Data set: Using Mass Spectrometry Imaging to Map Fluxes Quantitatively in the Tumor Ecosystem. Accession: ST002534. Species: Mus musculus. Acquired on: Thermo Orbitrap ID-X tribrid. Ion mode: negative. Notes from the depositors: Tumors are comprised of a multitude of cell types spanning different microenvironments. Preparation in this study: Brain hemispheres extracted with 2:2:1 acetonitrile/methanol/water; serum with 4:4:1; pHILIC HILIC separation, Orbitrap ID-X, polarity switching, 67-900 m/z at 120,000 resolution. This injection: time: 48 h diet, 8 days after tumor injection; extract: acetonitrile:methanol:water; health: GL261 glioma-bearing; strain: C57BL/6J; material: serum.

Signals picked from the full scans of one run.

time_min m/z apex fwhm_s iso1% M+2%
7.68 176.931 2.7e3 51 - -
7.68 127.040 2.7e3 73 - -
7.72 103.040 7.0e4 51 - -
7.72 224.985 4.8e3 46 - -
7.72 276.148 3.7e3 11 - -
7.72 92.022 3.1e3 33 - -
7.72 430.994 2.9e3 38 - -
7.72 187.098 2.7e3 68 - -
7.72 314.892 2.7e3 16 - -
7.75 196.940 1.1e4 35 - -
7.75 93.009 7.1e3 73 - -
7.75 129.057 6.2e3 40 - -
7.75 134.048 2.8e3 40 - -
7.79 157.124 6.7e4 79 - -
7.79 149.012 2.0e4 11 - -
7.79 370.066 1.2e4 13 - -
7.79 369.063 1.0e4 16 - -
7.79 149.015 7.1e3 9 - -
7.79 481.001 5.0e3 13 - -
7.79 168.981 3.6e3 35 - -
7.79 482.004 3.4e3 11 - -
7.79 372.073 3.3e3 13 - -
7.79 90.010 3.1e3 73 - -
7.83 425.082 1.2e5 11 45 -
7.83 427.088 6.2e4 11 - -
7.83 428.092 3.8e4 11 45 25
7.83 87.009 3.0e4 16 - -
7.83 368.060 1.8e4 13 - -
7.83 447.063 1.2e4 16 - -
7.83 449.070 8.8e3 13 - -
7.83 170.991 8.1e3 9 - -
7.83 371.070 8.1e3 13 - -
7.83 448.067 6.4e3 16 - -
7.83 157.087 6.0e3 40 - -
7.83 450.073 5.9e3 16 37 -
7.83 134.047 4.3e3 33 - -
7.83 166.959 4.1e3 40 - -
7.83 93.019 4.0e3 27 - -
7.83 469.045 3.8e3 16 - -
7.83 252.983 3.4e3 13 - -
7.83 373.076 2.9e3 11 - -
7.83 390.042 2.7e3 11 - -
7.86 118.993 8.7e3 38 - -
7.86 80.965 5.0e3 22 - -
7.86 429.084 3.0e3 9 - -
7.86 227.992 2.8e3 44 - -
7.90 105.936 2.3e4 44 - -
7.90 83.025 1.7e4 40 - -
7.90 166.957 8.6e3 35 - -
7.90 107.934 7.4e3 49 - -
7.90 68.996 6.4e3 42 - -
7.90 154.965 4.3e3 42 - -
7.90 188.941 3.5e3 40 - -
7.90 143.071 3.3e3 46 - -
7.90 235.173 2.8e3 107 - -
7.90 265.042 2.7e3 9 - -
7.94 93.002 1.0e5 97 - -
7.94 94.982 2.0e4 35 - -
7.94 176.044 1.6e4 40 - -
7.94 227.204 1.3e4 22 - -
7.94 100.986 9.2e3 38 - -
7.94 188.939 6.3e3 13 - -
7.94 107.935 5.7e3 33 - -
7.94 75.962 5.4e3 11 - -
7.94 76.971 5.2e3 29 - -
7.94 144.975 4.8e3 44 - -
7.94 112.052 4.6e3 44 - -
7.94 228.932 3.8e3 16 - -
7.94 122.967 3.6e3 60 - -
7.94 135.975 3.6e3 35 - -
7.94 256.908 3.2e3 44 - -
7.94 77.970 3.0e3 20 - -
7.97 166.055 2.8e4 22 - -
7.97 194.940 8.8e3 15 - -
7.97 256.905 4.8e3 46 - -
8.01 118.942 1.3e5 7 - -
8.01 154.949 7.2e3 11 - -
8.01 224.906 5.4e3 13 - -
8.01 316.888 5.4e3 18 - -
8.01 274.012 3.4e3 15 - -
8.01 174.960 3.2e3 7 - -
8.01 143.916 3.0e3 15 - -
8.01 162.985 3.0e3 15 - -
8.01 262.953 2.8e3 15 - -
8.05 88.988 9.3e4 18 - -
8.05 91.031 5.8e4 13 13 -
8.05 95.953 2.7e4 13 12 -
8.05 116.072 1.6e4 49 - -
8.05 158.935 9.9e3 13 - -
8.05 96.968 7.4e3 11 - -
8.05 166.056 7.1e3 15 - -
8.05 260.876 6.3e3 9 - -
8.05 172.960 6.1e3 11 - -
8.05 236.912 4.2e3 13 - -
8.05 216.919 4.1e3 13 - -
8.05 274.897 3.9e3 15 - -
8.05 236.914 3.5e3 11 - -
8.05 154.967 3.4e3 20 - -
8.05 354.873 3.4e3 18 - -
8.08 270.926 3.5e4 9 - -
8.08 138.971 1.8e4 11 - -
8.08 252.915 1.6e4 9 - -
8.08 99.926 1.3e4 46 - -
8.08 238.891 1.1e4 11 - -
8.08 260.873 8.2e3 11 - -
8.08 358.841 7.3e3 9 - -
8.08 130.089 6.9e3 28 - -
8.08 94.983 6.4e3 31 - -
8.08 156.927 4.9e3 9 - -
8.08 218.905 4.4e3 11 - -
8.08 158.936 4.0e3 13 - -
8.08 134.916 3.9e3 13 - -
8.08 232.883 3.6e3 11 - -
8.08 128.036 3.6e3 15 - -
8.08 271.925 3.0e3 9 - -
8.08 352.833 2.9e3 9 - -
8.12 173.010 1.4e5 9 - -
8.12 174.013 1.0e5 9 - -
8.12 175.017 8.9e4 9 - -
8.12 196.924 4.2e4 7 - -
8.12 176.020 4.0e4 9 - -
8.12 336.860 2.3e4 11 - -
8.12 177.023 1.7e4 9 20 -
8.12 95.953 1.5e4 20 - -
8.12 129.020 1.3e4 11 - -
8.12 85.030 1.2e4 9 - -
8.12 130.023 1.0e4 11 - -
8.12 252.917 8.3e3 13 - -
8.12 131.026 7.3e3 11 - -
8.12 138.972 4.8e3 13 - -
8.12 255.226 4.7e3 15 - -
8.12 357.078 4.4e3 9 - -
8.12 130.024 3.9e3 11 - -
8.12 131.027 3.8e3 11 - -
8.12 132.029 3.8e3 13 - -
8.12 218.908 3.1e3 9 - -
8.12 133.033 3.0e3 7 - -
8.12 205.162 2.8e3 44 - -
8.12 111.009 2.7e3 18 - -
8.16 272.925 9.3e4 7 - -
8.16 294.906 2.0e4 26 - -
8.16 177.024 9.7e3 11 - -
8.16 178.026 8.2e3 11 - -
8.16 548.896 5.3e3 9 - -
8.16 512.824 5.0e3 11 - -
8.16 129.021 4.3e3 18 - -
8.16 434.830 3.5e3 13 - -
8.19 91.023 1.3e5 15 - -
8.19 314.881 2.2e4 13 5 -
8.19 470.871 1.2e4 24 - -
8.19 174.940 6.3e3 13 - -
8.19 412.848 3.5e3 13 - -
8.19 194.916 3.3e3 17 - -
8.19 490.843 3.0e3 13 - -
8.23 472.835 8.7e3 17 - -
8.23 568.840 7.3e3 13 - -
8.23 604.911 5.9e3 11 - -
8.23 646.836 4.9e3 17 - -
8.23 570.803 4.4e3 11 - -
8.23 96.991 4.0e3 22 - -
8.27 97.960 2.8e4 15 - -
8.27 96.964 1.5e4 17 - -
8.27 195.929 1.2e4 15 - -
8.27 546.857 1.2e4 11 - -
8.27 370.892 1.1e4 13 - -
8.27 96.955 6.0e3 17 - -
8.27 294.894 5.0e3 13 - -
8.27 722.823 4.1e3 9 - -
8.27 648.800 3.9e3 13 - -
8.27 81.953 3.8e3 17 - -
8.27 96.968 3.7e3 15 - -
8.27 780.875 3.3e3 9 - -
8.27 96.920 3.2e3 15 - -
8.30 624.854 4.5e4 13 - -
8.30 174.952 2.0e4 21 - -
8.30 800.819 9.3e3 13 - -
8.30 470.859 5.4e3 13 - -
8.30 176.917 4.9e3 13 - -
8.30 173.424 4.8e3 21 - -
8.30 746.769 3.2e3 9 - -
8.30 392.862 2.7e3 11 - -
8.34 174.961 5.7e4 11 - -
8.34 156.950 4.6e4 11 - -
8.34 96.963 4.3e4 17 8 92
8.34 194.933 3.4e4 13 - -
8.34 195.927 1.8e4 17 - -
8.34 79.959 6.7e3 13 - -
8.34 272.934 6.3e3 19 - -
8.34 96.991 6.2e3 20 - -
8.34 138.937 5.9e3 35 - -
8.34 272.932 5.6e3 17 - -
8.34 274.141 5.2e3 13 - -
8.34 682.908 4.6e3 17 - -
8.34 255.242 3.8e3 57 - -
8.34 275.144 2.9e3 11 - -
8.34 256.950 2.8e3 39 - -
8.37 174.962 3.9e4 54 - -
8.37 156.951 3.1e4 24 - -
8.37 174.967 4.9e3 26 - -
8.37 350.933 4.6e3 11 - -
